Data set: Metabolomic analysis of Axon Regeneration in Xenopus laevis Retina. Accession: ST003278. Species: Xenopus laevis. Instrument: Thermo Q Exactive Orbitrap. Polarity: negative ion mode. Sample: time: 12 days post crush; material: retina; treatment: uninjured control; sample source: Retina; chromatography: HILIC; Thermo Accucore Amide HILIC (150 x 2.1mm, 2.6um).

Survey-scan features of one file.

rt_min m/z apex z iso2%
1.48 248.9218 5.2e3 - -
1.48 193.9101 5.1e3 - -
1.48 369.8425 4.9e3 - -
1.48 180.9183 4.7e3 - -
1.48 205.9228 4.2e3 - -
1.48 163.8719 4.2e3 - -
1.48 206.8397 4.1e3 - -
1.48 156.9956 4.0e3 - -
1.48 145.8612 4.0e3 - -
1.48 401.9256 3.8e3 - -
1.48 360.8105 3.8e3 - -
1.48 118.9296 3.8e3 - -
1.48 126.9348 3.7e3 - -
1.48 233.8080 3.6e3 - -
1.48 180.8303 3.6e3 - -
1.48 166.8908 3.4e3 - -
1.48 145.0497 3.4e3 - -
1.48 232.1088 3.3e3 - -
1.48 291.8995 3.2e3 - -
1.48 203.8554 3.1e3 - -
1.48 87.7110 3.0e3 - -
1.48 288.0877 3.0e3 - -
1.48 222.8239 2.9e3 - -
1.48 211.9462 2.9e3 - -
1.48 125.9247 2.9e3 - -
1.53 180.9723 5.7e4 - -
1.53 114.0162 4.9e4 - -
1.53 213.8827 4.7e4 - -
1.53 200.8049 4.2e4 - -
1.53 162.9390 2.8e4 - -
1.53 220.8341 2.5e4 - -
1.53 257.8192 2.5e4 - -
1.53 195.8156 2.2e4 - -
1.53 316.9479 1.7e4 - -
1.53 231.9433 1.6e4 - -
1.53 176.8362 1.4e4 - -
1.53 228.8207 1.3e4 - -
1.53 145.9487 1.1e4 - -
1.53 199.8092 1.0e4 - -
1.53 102.9556 9.9e3 - -
